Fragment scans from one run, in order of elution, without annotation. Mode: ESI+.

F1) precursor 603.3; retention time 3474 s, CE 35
big peaks (>30%): m/z 295.2 405.2 423.3 441.0 457.1 567.2 585.2
mid-size peaks (5-30%): m/z 202.0 213.1 229.2 239.1 259.4 277.1 316.2 408.5 421.2 422.5 430.2 521.6 541.5 560.1 566.6

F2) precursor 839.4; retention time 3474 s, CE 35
big peaks (>30%): m/z 301.3 381.5 529.8 603.4 708.4 725.8 795.5 803.6 839.7
mid-size peaks (5-30%): m/z 570.0 675.6 758.7 785.2

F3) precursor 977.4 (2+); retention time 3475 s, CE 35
big peaks (>30%): m/z 650.6 766.0 815.5 944.7 959.2

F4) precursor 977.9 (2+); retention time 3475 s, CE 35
big peaks (>30%): m/z 338.1 463.1 507.3 831.6 887.4 907.4 934.7 959.2

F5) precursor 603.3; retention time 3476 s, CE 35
big peaks (>30%): m/z 277.1 295.0 405.0 457.0
mid-size peaks (5-30%): m/z 215.2 231.1 239.0 257.0 259.1 301.2 311.1 405.6 421.0 423.2 440.2 441.1 549.3 567.1 584.3 585.2
small peaks (<5%): m/z 195.1 213.1

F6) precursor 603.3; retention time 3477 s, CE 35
big peaks (>30%): m/z 295.0 406.1 424.2 439.2 450.4 585.7 586.4
mid-size peaks (5-30%): m/z 213.1 277.2 278.1 296.0 303.4 384.9 421.2 442.5 470.2 514.1 524.3 532.3 545.3 568.0 576.6

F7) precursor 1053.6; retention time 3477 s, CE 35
big peaks (>30%): m/z 933.1 993.7 1009.4 1026.3

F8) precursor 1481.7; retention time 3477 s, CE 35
big peaks (>30%): m/z 420.9 706.1 1070.5 1437.3
mid-size peaks (5-30%): m/z 1172.3

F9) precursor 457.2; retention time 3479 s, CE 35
big peaks (>30%): m/z 277.0 295.1
mid-size peaks (5-30%): m/z 149.0 213.2 231.1 241.2 259.0 311.0 421.1
small peaks (<5%): m/z 145.0 147.0 157.0 161.1 166.9 173.0 183.1 185.1 189.0 195.1 403.0 439.4 441.3

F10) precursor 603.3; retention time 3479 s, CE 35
big peaks (>30%): m/z 214.8 238.9 273.1 280.3 295.6 312.5 405.1 409.4 422.2 442.3 443.8 458.3 459.6 461.6 560.3 567.7 586.6
mid-size peaks (5-30%): m/z 231.2 462.7 468.2 541.4 587.4

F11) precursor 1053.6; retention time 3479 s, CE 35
big peaks (>30%): m/z 707.3 780.3 1009.8

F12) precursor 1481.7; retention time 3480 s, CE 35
big peaks (>30%): m/z 861.2 1436.6 1438.0
mid-size peaks (5-30%): m/z 454.5

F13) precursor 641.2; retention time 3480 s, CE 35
big peaks (>30%): m/z 299.2 333.5 383.4 582.1 604.7 607.3 609.1 622.9 628.0
mid-size peaks (5-30%): m/z 265.1 273.4 355.4 385.5 390.5 425.3 442.9 444.2 449.6 478.0 487.9 531.1 587.0

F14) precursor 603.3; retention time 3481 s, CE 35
big peaks (>30%): m/z 278.0 296.1 310.8 424.3 442.1 457.3 467.5 569.1 586.5
mid-size peaks (5-30%): m/z 212.8 223.4 236.9 273.9 277.2 312.1 405.4 415.4 422.4 432.0 458.4 461.0 585.6

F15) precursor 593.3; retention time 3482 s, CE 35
big peaks (>30%): m/z 267.2 283.1 335.2 395.3 396.0 413.3 429.1 431.3 549.2 557.2 575.0 575.6
mid-size peaks (5-30%): m/z 227.1 255.2 257.2 285.5 315.9 359.2 367.1 377.2 540.1 557.9

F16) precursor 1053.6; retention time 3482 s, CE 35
big peaks (>30%): m/z 729.6 765.3 1035.2

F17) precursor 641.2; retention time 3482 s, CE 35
big peaks (>30%): m/z 383.2 609.1 622.4 623.3
mid-size peaks (5-30%): m/z 224.9 230.8 292.3 293.4 301.5 333.4 338.2 351.3 372.0 416.5 461.2 479.4 500.2 534.1 537.5 554.6 587.1 624.9

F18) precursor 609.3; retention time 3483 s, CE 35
big peaks (>30%): m/z 343.3 573.4 591.3
mid-size peaks (5-30%): m/z 255.2 265.1 283.0 288.8 301.0 309.5 345.4 351.1 358.8 431.5 445.4 483.1 537.6 547.3 565.6 577.3 583.7 592.6 593.2

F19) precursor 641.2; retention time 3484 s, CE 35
big peaks (>30%): m/z 383.2 609.2 623.1
mid-size peaks (5-30%): m/z 217.0 263.0 278.4 290.9 300.4 306.5 316.3 321.3 365.3 460.9 478.7 519.2 577.1 581.6 587.1 596.3 597.3 605.3 622.3

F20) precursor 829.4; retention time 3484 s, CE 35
big peaks (>30%): m/z 250.2 293.1 356.1 474.2 723.4 811.4
mid-size peaks (5-30%): m/z 264.8 310.2 338.1 355.3 619.3
small peaks (<5%): m/z 282.1 291.0 309.3 439.4 457.4 483.2 785.5

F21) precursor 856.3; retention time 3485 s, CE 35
big peaks (>30%): m/z 587.2 604.8 622.8 640.8
mid-size peaks (5-30%): m/z 268.0 338.1 357.1 375.2 443.1 459.2 535.2 536.8 561.0 569.2 586.5 613.2 621.7 623.4 629.5 693.2 787.2 838.7

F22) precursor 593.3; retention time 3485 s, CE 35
big peaks (>30%): m/z 255.2 285.2 395.3 413.3 431.1 557.2 575.2
mid-size peaks (5-30%): m/z 251.3 265.2 283.2 301.2 351.3 367.2 376.7 377.5 393.3 411.1 429.3 447.4 498.5 512.4 539.5

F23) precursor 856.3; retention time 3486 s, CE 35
big peaks (>30%): m/z 423.1 446.6 479.0 501.0 587.0 587.6 604.5 605.2 621.6 622.9 744.9 784.7 802.4
mid-size peaks (5-30%): m/z 339.1 357.2 375.0 443.3 502.7 517.0 543.0 569.1 603.2

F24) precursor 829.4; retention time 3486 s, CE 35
big peaks (>30%): m/z 250.2 293.1 356.1 474.2 723.5 811.3
mid-size peaks (5-30%): m/z 265.0 309.1 310.4 338.2 355.2 429.2 619.3
small peaks (<5%): m/z 312.1 395.3 439.3 457.3 483.6 574.2

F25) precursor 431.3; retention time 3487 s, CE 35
big peaks (>30%): m/z 159.0 209.2 257.2 285.2 369.3 395.3 413.3
mid-size peaks (5-30%): m/z 171.1 173.1 189.1 211.1 215.0 226.9 239.2 265.3 271.0 283.3 284.2 295.2 313.2 349.7 377.3

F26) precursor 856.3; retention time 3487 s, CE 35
big peaks (>30%): m/z 587.1 605.0 622.8
mid-size peaks (5-30%): m/z 251.3 315.1 368.3 391.0 434.9 452.9 469.2 491.0 499.4 537.2 551.3 569.2 589.0 591.3 640.7 645.4 731.0 784.8 820.8

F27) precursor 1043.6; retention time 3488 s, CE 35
big peaks (>30%): m/z 615.0 683.2 881.6 889.2 955.4 1011.2
mid-size peaks (5-30%): m/z 602.9 716.1 735.4 759.2 877.8 945.9 959.2 1025.1

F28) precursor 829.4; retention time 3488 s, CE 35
big peaks (>30%): m/z 250.2 356.1 474.2 723.3
mid-size peaks (5-30%): m/z 265.2 293.2 309.2 310.3 338.2 811.3
small peaks (<5%): m/z 291.2 395.4 439.5 500.1 619.3 724.0 766.7

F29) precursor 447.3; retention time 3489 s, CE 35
big peaks (>30%): m/z 283.2 394.0 411.3 429.3
mid-size peaks (5-30%): m/z 159.0 175.1 187.1 189.0 227.0 248.7 255.1 267.2 281.2 285.2 301.3 313.1 333.3 335.2 365.4 367.0 393.4 403.4

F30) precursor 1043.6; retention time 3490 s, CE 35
big peaks (>30%): m/z 744.2 896.9 1011.4
mid-size peaks (5-30%): m/z 828.5 854.4 861.6 923.5 967.3 999.7 1025.1

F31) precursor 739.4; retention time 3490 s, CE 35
big peaks (>30%): m/z 289.2 413.5 435.6 447.4 539.7 541.2 576.4 577.3 703.3 720.5 721.3
mid-size peaks (5-30%): m/z 210.9 252.8 265.0 329.1 429.1 513.4 578.6 593.0 593.7 660.3 666.5

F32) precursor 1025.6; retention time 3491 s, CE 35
big peaks (>30%): m/z 455.4 461.6 511.6 559.3 575.2 581.3 681.2 706.4 763.7 861.3 981.7 989.4
mid-size peaks (5-30%): m/z 431.3 760.1 972.0 980.0 1007.0

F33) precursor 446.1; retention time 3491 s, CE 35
big peaks (>30%): m/z 231.0 249.0 374.9 393.1
mid-size peaks (5-30%): m/z 127.0 213.0 230.2 248.3 253.0 283.6 357.1 392.5 410.5 411.1 427.5 428.3
small peaks (<5%): m/z 239.2 246.9 266.1 271.0 391.7 437.8

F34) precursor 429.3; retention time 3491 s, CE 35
big peaks (>30%): m/z 227.1 255.2 283.2 411.2
mid-size peaks (5-30%): m/z 147.0 158.9 161.1 173.1 187.0 199.1 223.1 225.0 253.1 265.2 281.0 299.2 315.2 349.2 355.4 367.1 375.2 393.3

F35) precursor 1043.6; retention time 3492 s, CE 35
big peaks (>30%): m/z 517.7 524.4 576.7 845.7 981.7 983.4 999.7 1011.3
mid-size peaks (5-30%): m/z 389.3 423.2 469.2 718.8 881.6

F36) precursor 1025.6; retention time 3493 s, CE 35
big peaks (>30%): m/z 699.6 863.8 951.6 981.3 1007.1 1025.7
mid-size peaks (5-30%): m/z 295.2 433.4 553.6 559.4 645.7 656.3 694.1 717.3 728.5 879.3 953.7

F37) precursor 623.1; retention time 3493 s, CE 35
big peaks (>30%): m/z 579.4 587.0 605.0
mid-size peaks (5-30%): m/z 235.0 321.0 339.0 357.0 375.1 381.1 415.4 442.8 460.2 461.1 465.1 501.4 507.1 537.4 543.1 569.0 592.9 605.6
small peaks (<5%): m/z 423.5

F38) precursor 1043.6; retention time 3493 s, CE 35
big peaks (>30%): m/z 411.3 466.2 474.2 553.3 556.5 560.3 564.7 742.2 854.3 864.5 924.4 1001.5 1012.7 1026.6
mid-size peaks (5-30%): m/z 682.8

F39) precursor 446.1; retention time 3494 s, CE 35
big peaks (>30%): m/z 230.9 248.9 393.0 410.8
mid-size peaks (5-30%): m/z 212.9 284.0 338.9 356.9 374.8 392.3 427.4 428.2
small peaks (<5%): m/z 144.9 253.0 265.4 271.1 280.3 293.2 302.4 365.3 408.7 414.1

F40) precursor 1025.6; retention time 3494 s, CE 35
big peaks (>30%): m/z 317.1 415.3 553.1 573.4 575.3 580.2 595.5 679.5 681.7 725.3 789.3 842.4 965.0 965.7
mid-size peaks (5-30%): m/z 363.5 429.0 492.1 647.2 666.0 845.6 981.3 1006.8

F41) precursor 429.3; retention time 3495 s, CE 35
big peaks (>30%): m/z 255.3 265.1 283.3 393.4 411.3
mid-size peaks (5-30%): m/z 145.0 157.1 161.1 171.1 187.0 197.0 199.0 211.1 223.1 225.2 227.1 253.1 281.0 285.3 299.2 375.2 388.3

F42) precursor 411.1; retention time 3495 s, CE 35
big peaks (>30%): m/z 392.4 393.3
mid-size peaks (5-30%): m/z 137.1 172.8 187.1 191.2 211.2 213.1 233.1 239.0 265.0 267.3 281.4 293.2 338.9 347.3 364.2 365.4 370.4 375.2 381.6 384.3

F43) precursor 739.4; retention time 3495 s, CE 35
big peaks (>30%): m/z 413.0 430.0 437.4 559.3 593.2 625.3 714.5 721.0
mid-size peaks (5-30%): m/z 223.3 264.5 301.3 315.2 343.3 395.5 429.0 431.4 434.2 467.4 577.1 594.5 703.3 722.1

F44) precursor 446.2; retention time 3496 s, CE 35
big peaks (>30%): m/z 230.9 249.0 392.9 410.8
mid-size peaks (5-30%): m/z 248.4 374.9 428.3
small peaks (<5%): m/z 127.0 212.9 252.8 268.4 283.3 284.3 356.5 357.2 393.6 427.7

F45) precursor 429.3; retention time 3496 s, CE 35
big peaks (>30%): m/z 255.2 265.3 283.2 411.2
mid-size peaks (5-30%): m/z 135.0 159.0 161.1 173.1 175.0 185.1 187.1 201.2 213.1 225.1 227.1 253.1 281.4 293.3 299.0 373.3 375.4 393.3

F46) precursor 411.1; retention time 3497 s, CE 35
big peaks (>30%): m/z 370.4 393.3
mid-size peaks (5-30%): m/z 144.2 157.1 183.2 221.0 223.1 225.3 231.2 252.1 253.2 263.1 283.3 301.2 317.2 352.3 364.4 365.3 367.2 375.2 391.4 392.5

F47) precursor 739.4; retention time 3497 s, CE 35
big peaks (>30%): m/z 256.0 335.3 393.8 395.2 414.5 473.0 539.2 551.3 575.4 579.5 684.9 686.0 695.3 702.2 703.5 713.8 720.7 721.5
mid-size peaks (5-30%): m/z 262.4 284.2 457.6 658.3

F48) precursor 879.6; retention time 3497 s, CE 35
big peaks (>30%): m/z 835.3 861.3
mid-size peaks (5-30%): m/z 267.0 279.2 492.2 657.0 659.3 673.2 683.5 699.7 709.1 717.2 733.1 797.5 817.6 819.9 833.2 834.7 836.4 843.1 845.8 862.5

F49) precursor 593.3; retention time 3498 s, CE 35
big peaks (>30%): m/z 396.3 414.3 430.3 431.9 558.3 576.2
mid-size peaks (5-30%): m/z 255.2 256.5 278.1 280.1 314.4 349.3 370.1 377.6 394.3 421.6 448.1 533.0 540.4 543.7 564.3 578.1

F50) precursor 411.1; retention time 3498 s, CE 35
big peaks (>30%): m/z 392.2 393.3
mid-size peaks (5-30%): m/z 175.2 187.1 197.0 199.0 211.2 235.0 245.2 253.2 279.0 281.3 291.2 295.2 297.2 323.2 337.3 352.5 365.3 370.4 375.1 383.0

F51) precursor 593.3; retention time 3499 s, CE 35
big peaks (>30%): m/z 396.2 558.3 576.2 578.7
mid-size peaks (5-30%): m/z 223.9 336.2 352.6 410.3 412.2 414.1 432.3 448.2 458.8 505.9 514.3 523.7 531.4 536.9 549.4 551.8 569.4 585.2

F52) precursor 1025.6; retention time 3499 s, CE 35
big peaks (>30%): m/z 508.4 1010.4
mid-size peaks (5-30%): m/z 413.4 430.7 575.5 600.4 907.5 995.4
small peaks (<5%): m/z 482.3 696.7 812.5 881.5

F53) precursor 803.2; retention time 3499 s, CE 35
big peaks (>30%): m/z 631.2 656.6 712.4
mid-size peaks (5-30%): m/z 250.0 366.5 499.3 641.2 657.4 689.5 735.1 757.6 784.3

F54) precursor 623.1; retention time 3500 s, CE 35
big peaks (>30%): m/z 357.2 586.9 605.0
mid-size peaks (5-30%): m/z 212.9 321.0 325.0 443.2 446.9 460.1 461.2 486.1 491.1 537.3 551.4 561.2 563.3 569.0 578.7 579.3 583.6 614.2 615.3

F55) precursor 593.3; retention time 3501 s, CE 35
big peaks (>30%): m/z 292.2 327.0 414.3 430.1 432.3 448.1 540.3 557.7 558.6 576.3 577.8
mid-size peaks (5-30%): m/z 200.3 255.3 388.9 394.5 395.5 408.2 421.6 442.4 551.1 556.2 579.1

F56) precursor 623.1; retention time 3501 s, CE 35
big peaks (>30%): m/z 579.3 587.1 605.2
mid-size peaks (5-30%): m/z 217.0 299.2 321.1 339.1 351.3 356.9 359.1 373.1 375.0 380.1 425.0 443.0 460.3 461.0 486.1 516.7 543.1 561.0 604.5

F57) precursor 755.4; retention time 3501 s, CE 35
big peaks (>30%): m/z 451.3 701.7 711.2 736.5 737.3
mid-size peaks (5-30%): m/z 269.2 407.0 411.1 429.5 557.1 573.3 575.3 591.2 593.4 602.4 609.4 666.0 667.3 673.8 686.6 693.7 718.4

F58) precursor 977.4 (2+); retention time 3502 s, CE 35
big peaks (>30%): m/z 642.6 709.4 798.1 923.6 933.4 934.3 959.7
mid-size peaks (5-30%): m/z 333.2 377.1 455.1 829.7 866.4

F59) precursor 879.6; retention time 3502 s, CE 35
big peaks (>30%): m/z 835.3
mid-size peaks (5-30%): m/z 591.1 699.5 717.4 818.4 836.3 861.5
small peaks (<5%): m/z 295.1 366.3 506.3 507.7 560.2 588.1 589.5 658.1 673.1 681.8 716.3 746.3 825.6

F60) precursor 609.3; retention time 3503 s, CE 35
big peaks (>30%): m/z 306.1 445.3 591.2
mid-size peaks (5-30%): m/z 255.3 283.2 301.0 307.2 343.4 367.2 393.5 409.7 411.9 427.3 440.9 447.4 448.6 473.1 535.8 541.2 565.5 573.6 592.5

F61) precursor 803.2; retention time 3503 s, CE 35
big peaks (>30%): m/z 317.6 433.6 510.5 530.4 536.4 547.7 554.2 585.4 749.6 759.7 774.6 775.3 785.3
mid-size peaks (5-30%): m/z 255.3 588.6 603.2 701.3 769.5

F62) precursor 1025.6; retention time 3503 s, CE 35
big peaks (>30%): m/z 290.1 420.0 590.5 700.7 738.3 862.6 982.1 1008.5
mid-size peaks (5-30%): m/z 335.2 416.6 421.4 429.2 557.5 875.5

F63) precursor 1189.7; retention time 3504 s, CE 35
big peaks (>30%): m/z 330.9 819.1 1026.6 1157.5
mid-size peaks (5-30%): m/z 700.4 757.4 877.7 1055.9

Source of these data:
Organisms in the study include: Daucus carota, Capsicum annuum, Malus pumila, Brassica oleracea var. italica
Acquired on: LTQ-FT (Thermo Fisher Scientific)
This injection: tissue: fruit; isolate: KDRI2022_SE62_KP009; organism: Capsicum annuum
Project: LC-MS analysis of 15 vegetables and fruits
